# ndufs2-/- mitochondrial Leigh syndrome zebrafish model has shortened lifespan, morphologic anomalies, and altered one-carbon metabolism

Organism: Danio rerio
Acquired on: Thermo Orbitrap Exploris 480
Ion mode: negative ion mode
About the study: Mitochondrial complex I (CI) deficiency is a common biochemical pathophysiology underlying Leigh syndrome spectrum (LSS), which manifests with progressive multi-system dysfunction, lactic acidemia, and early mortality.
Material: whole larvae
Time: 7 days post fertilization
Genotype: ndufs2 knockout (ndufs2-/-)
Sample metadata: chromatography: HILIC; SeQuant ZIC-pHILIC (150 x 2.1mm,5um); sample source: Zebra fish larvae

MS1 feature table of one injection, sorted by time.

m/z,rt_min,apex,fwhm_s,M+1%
550.083,4.87,2.2e5,16,-
336.157,4.87,1.5e5,7,-
902.471,4.87,1.4e5,16,-
370.015,4.87,1.3e5,24,-
929.237,4.87,1.2e5,16,-
468.080,4.89,9.2e5,14,19
303.084,4.89,4.4e5,14,-
354.041,4.89,3.7e5,20,-
368.018,4.89,3.3e5,26,-
379.102,4.89,3.0e5,10,-
195.088,4.89,1.8e5,14,-
144.067,4.89,1.6e5,20,-
286.069,4.89,1.5e5,9,-
299.260,4.89,1.5e5,29,-
510.065,4.89,1.4e5,17,-
452.106,4.91,2.2e6,14,17
280.087,4.91,1.0e6,13,10
217.035,4.91,8.3e5,17,-
534.109,4.91,3.6e5,14,-
236.075,4.91,3.6e5,6,-
285.272,4.91,2.9e5,26,-
554.157,4.91,2.3e5,13,-
294.099,4.91,2.3e5,19,-
526.038,4.91,2.0e5,10,-
191.020,4.91,1.9e5,11,-
200.019,4.91,1.9e5,10,-
305.126,4.91,1.9e5,23,-
727.149,4.91,1.6e5,9,-
154.015,4.91,1.5e5,40,-
886.203,4.91,1.5e5,7,-
89.025,4.94,1.7e6,271,-
224.060,4.94,1.4e6,11,-
532.169,4.94,3.5e5,10,-
277.087,4.94,2.7e5,14,-
174.078,4.94,2.6e5,14,-
373.078,4.94,1.6e5,14,-
270.216,4.94,1.5e5,116,-
114.020,4.94,1.5e5,240,-
441.082,4.94,1.3e5,10,-
118.993,4.94,1.3e5,9,-
194.987,4.94,1.3e5,22,-
293.053,4.96,1.7e6,14,13
159.030,4.96,5.9e5,9,-
161.046,4.96,5.6e5,17,-
245.079,4.96,3.9e5,14,-
159.067,4.96,3.9e5,20,-
906.962,4.96,3.4e5,22,-
92.026,4.96,2.1e5,20,-
274.053,4.96,2.0e5,13,-
227.104,4.96,1.6e5,9,-
568.095,4.96,1.6e5,9,-
218.104,4.96,1.5e5,19,-
255.238,4.96,1.4e5,24,-
405.105,4.96,1.3e5,11,-
491.230,4.96,1.3e5,16,-
391.029,4.96,1.3e5,11,-
298.248,4.96,1.3e5,129,-
208.073,4.96,1.2e5,22,-
299.075,4.99,1.5e6,9,11
553.154,4.99,1.4e6,14,-
237.077,4.99,1.4e6,10,13
292.070,4.99,9.9e5,6,-
309.026,4.99,8.6e5,11,-
171.008,4.99,5.8e5,14,-
569.128,4.99,5.4e5,14,18
285.087,4.99,3.6e5,11,-
346.163,4.99,2.5e5,14,-
217.022,4.99,2.4e5,11,-
281.055,4.99,2.4e5,11,-
901.468,4.99,2.3e5,19,73
218.069,4.99,1.8e5,13,-
173.005,4.99,1.6e5,14,-
199.062,4.99,1.4e5,24,-
403.221,4.99,1.3e5,14,-
394.100,5.01,2.2e6,9,16
495.148,5.01,8.9e5,9,17
210.045,5.01,6.9e5,10,-
410.074,5.01,6.7e5,13,22
272.056,5.01,6.4e5,11,-
286.031,5.01,6.1e5,16,-
192.990,5.01,3.8e5,17,-
249.110,5.01,3.1e5,11,-
476.104,5.01,2.8e5,9,-
511.122,5.01,2.8e5,10,-
233.009,5.01,2.3e5,16,-
157.014,5.01,2.2e5,13,-
375.056,5.01,2.1e5,14,-
310.012,5.01,2.0e5,14,-
887.452,5.01,1.8e5,24,129
627.377,5.01,1.7e5,24,56
191.045,5.01,1.4e5,19,-
112.052,5.03,1.5e6,11,-
294.038,5.03,9.1e5,12,7
387.079,5.03,6.0e5,13,-
220.009,5.03,3.0e5,14,-
201.125,5.03,2.9e5,16,-
365.097,5.03,2.7e5,14,-
403.053,5.03,2.2e5,13,-
492.077,5.03,1.8e5,9,-
474.163,5.03,1.8e5,12,-
334.057,5.03,1.7e5,17,-
653.169,5.03,1.4e5,7,-
232.120,5.03,1.4e5,13,-
318.070,5.03,1.4e5,13,-
219.052,5.03,1.3e5,13,-
219.099,5.03,1.3e5,14,-
252.088,5.06,1.5e6,14,13
115.040,5.06,1.5e6,7,-
318.083,5.06,7.7e5,13,12
191.083,5.06,2.4e5,14,-
321.057,5.06,2.3e5,14,-
190.073,5.06,1.7e5,12,-
104.044,5.08,1.1e6,4,-
266.079,5.08,2.7e5,14,-
122.025,5.08,2.5e5,20,-
302.005,5.08,2.4e5,19,-
258.062,5.08,1.6e5,6,-
362.109,5.11,2.8e5,10,-
261.061,5.11,1.9e5,10,-
112.041,5.11,1.8e5,49,-
115.040,5.13,1.8e6,10,6
279.010,5.13,1.6e5,16,-
203.074,5.15,1.1e6,13,-
129.037,5.15,3.7e5,11,-
254.040,5.15,1.6e5,13,-
160.999,5.15,1.6e5,10,-
171.030,5.15,1.3e5,7,-
331.092,5.15,1.3e5,14,-
185.044,5.18,9.0e5,7,11
158.046,5.18,8.6e5,13,-
229.070,5.18,4.8e5,9,-
147.047,5.18,2.5e5,13,-
149.043,5.18,1.9e5,13,-
303.003,5.18,1.7e5,9,-
284.992,5.18,1.5e5,9,-
89.025,5.20,1.4e6,9,-
471.151,5.20,2.8e5,11,-
201.018,5.20,2.8e5,11,-
213.039,5.20,2.7e5,7,-
169.012,5.20,2.1e5,10,-
436.089,5.20,1.9e5,11,-
245.052,5.20,1.7e5,11,-
185.031,5.20,1.5e5,11,-
245.044,5.20,1.3e5,7,-
420.115,5.22,5.5e5,11,18
216.053,5.22,3.8e5,16,-
627.134,5.22,3.7e5,11,20
404.083,5.22,3.1e5,10,-
187.109,5.22,2.2e5,14,-
162.023,5.22,1.8e5,13,-
190.037,5.22,1.6e5,7,-
261.079,5.22,1.3e5,10,-
156.991,5.25,1.9e6,31,-
589.178,5.25,1.5e6,13,25
235.061,5.25,7.6e5,16,12
192.053,5.25,5.4e5,16,-
202.077,5.25,2.8e5,14,-
294.080,5.25,2.1e5,19,-
385.064,5.25,1.5e5,14,-
112.052,5.27,1.8e6,37,-
529.156,5.27,1.7e6,11,21
115.004,5.27,1.7e6,10,-
297.060,5.27,9.0e5,17,-
211.062,5.27,7.8e5,11,11
611.160,5.27,7.6e5,14,24
537.667,5.27,4.0e5,34,56
231.550,5.27,3.9e5,16,28
192.042,5.27,1.6e5,16,-
101.025,5.30,1.8e6,14,-
376.088,5.30,1.5e6,10,-
217.004,5.30,9.7e5,24,-
92.975,5.30,2.6e5,10,-
551.138,5.30,2.1e5,13,-
292.023,5.30,1.3e5,14,-
633.142,5.30,1.3e5,10,-
89.025,5.32,1.8e6,29,-
469.135,5.32,8.4e5,11,23
180.053,5.32,8.0e5,16,-
234.068,5.32,4.2e5,14,-
234.067,5.32,4.0e5,13,-
272.041,5.32,2.8e5,11,-
160.008,5.32,2.6e5,10,-
220.066,5.32,2.2e5,10,-
217.120,5.34,6.5e5,11,13
234.060,5.34,3.0e5,14,-
164.003,5.34,2.1e5,9,-
188.093,5.34,2.1e5,11,-
458.092,5.34,2.0e5,16,-
256.046,5.34,1.8e5,19,-
316.067,5.34,1.8e5,16,-
255.238,5.34,1.3e5,13,-
270.041,5.34,1.2e5,13,-
131.072,5.37,2.0e5,14,-
171.020,5.37,1.5e5,56,-
234.069,5.37,1.5e5,13,-
474.066,5.37,1.4e5,16,-
283.131,5.39,4.2e5,14,14
257.240,5.39,1.8e5,36,-
234.061,5.39,1.8e5,10,-
235.047,5.39,1.5e5,17,-
187.062,5.39,1.4e5,34,-
190.038,5.41,4.5e5,11,-
210.014,5.41,2.1e5,24,-
116.973,5.41,1.9e5,19,-
283.029,5.41,1.6e5,14,-
163.062,5.41,1.5e5,19,-
231.996,5.41,1.4e5,13,-
467.158,5.41,1.3e5,29,-
156.991,5.44,2.2e6,26,-
85.005,5.44,1.3e6,17,-
99.009,5.44,7.9e5,9,-
116.026,5.44,3.8e5,112,-
359.031,5.44,2.2e5,10,-
248.976,5.44,2.1e5,14,-
352.091,5.44,1.8e5,16,-
223.021,5.44,1.6e5,24,-
353.163,5.44,1.5e5,19,34
524.659,5.44,1.4e5,23,-
329.184,5.44,1.3e5,14,-
217.004,5.46,1.2e6,24,-
222.078,5.46,9.4e5,10,15
195.034,5.46,8.2e5,10,-
319.152,5.46,1.9e5,13,-
201.089,5.46,1.5e5,9,-
222.031,5.46,1.5e5,11,-
246.076,5.49,1.1e6,7,14
132.013,5.49,3.6e5,11,-
173.046,5.49,1.9e5,16,-
315.072,5.49,1.8e5,9,-
259.131,5.49,1.8e5,9,-
168.061,5.49,1.6e5,21,-
203.057,5.51,1.7e6,7,-
226.997,5.51,1.3e6,16,-
160.062,5.51,8.2e5,9,-
258.147,5.51,4.0e5,9,-
306.084,5.51,2.2e5,11,-
322.062,5.51,1.6e5,7,-
325.033,5.51,1.4e5,10,-
201.026,5.53,2.0e6,41,-
133.051,5.53,1.7e6,10,6
161.046,5.53,9.3e5,16,8
148.063,5.53,6.4e5,9,-
262.049,5.53,5.3e5,9,-
249.050,5.53,4.0e5,10,-
351.133,5.53,3.0e5,7,-
293.079,5.53,2.7e5,10,-
501.667,5.53,2.4e5,31,44
204.065,5.53,2.3e5,9,-
192.067,5.53,1.9e5,11,-
454.136,5.53,1.4e5,6,-
149.995,5.53,1.4e5,19,-
235.073,5.53,1.3e5,13,-
162.043,5.53,1.3e5,14,-
147.046,5.56,1.8e6,10,12
281.151,5.56,4.3e5,9,-
349.077,5.56,3.7e5,19,-
317.149,5.56,3.1e5,9,-
285.272,5.56,2.4e5,39,-
165.069,5.56,2.2e5,11,-
87.045,5.56,1.7e5,11,-
117.056,5.58,1.0e6,10,-
352.052,5.58,5.7e5,11,-
187.109,5.58,4.5e5,11,-
368.026,5.58,2.1e5,14,-
365.051,5.58,1.6e5,16,-
281.100,5.60,1.3e6,4,19
144.031,5.60,4.8e5,10,-
330.070,5.60,3.6e5,10,-
159.078,5.60,2.9e5,11,-
268.071,5.60,1.8e5,14,-
146.966,5.63,2.1e6,9,-
188.057,5.63,6.9e5,11,11
162.940,5.63,3.6e5,9,-
263.016,5.63,3.0e5,13,-
211.086,5.63,2.2e5,10,-
104.036,5.63,1.9e5,10,-
173.057,5.63,1.4e5,39,-
384.153,5.63,1.4e5,11,-
313.062,5.63,1.3e5,9,-
203.057,5.65,1.9e6,20,-
273.085,5.65,8.4e5,7,-
88.041,5.65,5.9e5,9,-
215.066,5.65,5.7e5,9,-
102.056,5.65,5.6e5,13,-
253.032,5.65,5.1e5,11,-
357.102,5.65,5.0e5,11,-
266.090,5.65,3.0e5,13,-
226.076,5.65,2.7e5,13,-
195.076,5.65,2.7e5,11,-
143.035,5.65,2.5e5,49,-
822.714,5.65,2.2e5,16,-
179.068,5.65,2.0e5,9,-
123.902,5.65,1.9e5,24,-
231.040,5.65,1.4e5,10,-
143.992,5.65,1.3e5,21,-
283.165,5.68,1.6e6,10,11
228.065,5.68,1.3e6,21,10
173.010,5.68,1.2e6,14,-
158.083,5.68,1.1e6,13,6
168.078,5.68,5.7e5,9,-
429.200,5.68,5.4e5,7,-
166.099,5.68,4.6e5,9,-
170.080,5.68,3.3e5,20,-
343.173,5.68,3.3e5,11,-
218.100,5.68,3.0e5,9,-
213.125,5.68,2.0e5,21,-
148.008,5.68,1.9e5,6,-
152.049,5.68,1.6e5,10,-
359.151,5.68,1.5e5,20,-
226.778,5.68,1.4e5,11,-
420.151,5.68,1.3e5,13,-
142.999,5.70,1.7e6,24,6
208.986,5.70,1.1e6,14,-
437.215,5.70,8.8e5,7,13
299.139,5.70,6.6e5,13,18
384.106,5.70,6.1e5,7,-
402.116,5.70,5.5e5,9,-
161.082,5.70,5.1e5,10,-
254.081,5.70,4.9e5,10,-
322.078,5.70,3.3e5,9,-
146.083,5.70,2.9e5,10,-
135.032,5.70,2.4e5,7,-
295.067,5.70,2.4e5,13,-
169.062,5.70,1.6e5,10,-
219.101,5.70,1.6e5,9,-
345.179,5.70,1.3e5,16,-
149.046,5.70,1.2e5,16,-
119.947,5.70,1.2e5,30,-
166.018,5.72,1.4e6,9,-
87.009,5.72,7.5e5,23,-
392.121,5.72,6.2e5,9,-
154.026,5.72,5.5e5,10,-
303.082,5.72,3.5e5,9,-
180.042,5.72,3.3e5,10,-
244.100,5.72,3.2e5,9,-
233.094,5.72,3.0e5,11,-
309.113,5.72,1.7e5,7,-
187.025,5.75,2.2e6,17,8
300.107,5.75,3.1e5,7,-
410.131,5.75,2.8e5,10,-
314.148,5.75,1.6e5,9,-
190.051,5.75,1.6e5,10,-
365.168,5.75,1.3e5,9,-
205.036,5.77,8.5e5,10,-
216.016,5.77,2.5e5,19,-
247.970,5.77,1.5e5,14,-
207.078,5.77,1.2e5,9,-
154.045,5.77,1.2e5,14,-
88.041,5.80,8.2e5,14,-
823.383,5.80,2.3e5,9,-
228.010,5.80,2.2e5,20,-
154.063,5.80,1.3e5,16,-
173.094,5.82,3.0e5,9,-
263.024,5.82,2.9e5,11,-
169.015,5.82,2.4e5,30,-
255.019,5.82,2.2e5,23,-
190.018,5.82,2.2e5,9,-
223.021,5.82,1.3e5,14,-
156.991,5.84,2.2e6,16,-
99.009,5.84,9.4e5,21,-
237.056,5.84,6.2e5,9,-
210.983,5.84,4.7e5,20,-
112.988,5.84,4.1e5,19,-
231.099,5.84,2.2e5,9,-
294.094,5.84,2.0e5,14,-
83.014,5.84,1.5e5,16,-
186.008,5.84,1.4e5,26,-
173.010,5.87,1.6e6,11,8
196.029,5.87,1.6e6,9,6
221.067,5.87,1.0e6,13,10
129.020,5.87,9.8e5,14,9
226.013,5.87,6.6e5,20,-
288.077,5.87,4.2e5,23,-
173.046,5.87,3.9e5,10,-
191.020,5.87,3.8e5,27,-
190.036,5.87,3.5e5,20,-
235.047,5.87,3.2e5,11,-
823.049,5.87,1.8e5,26,-
281.088,5.87,1.7e5,11,-
144.067,5.87,1.4e5,23,-
283.029,5.87,1.4e5,16,-
370.081,5.87,1.2e5,9,-
190.073,5.89,1.7e6,9,8
210.045,5.89,1.3e6,10,-
233.031,5.89,7.7e5,17,11
272.100,5.89,7.3e5,23,15
178.018,5.89,4.4e5,9,-
354.103,5.89,2.2e5,13,-
135.032,5.89,2.2e5,11,-
163.041,5.89,1.3e5,9,-
203.104,5.91,9.8e5,9,-
111.009,5.91,6.1e5,20,-
245.067,5.91,3.4e5,9,-
147.030,5.91,2.4e5,30,-
167.035,5.91,1.7e5,10,-
96.970,5.91,1.6e5,19,-
165.020,5.94,4.1e5,17,-
210.014,5.94,1.9e5,17,-
180.053,5.96,1.9e6,7,-
184.011,5.96,8.6e5,73,-
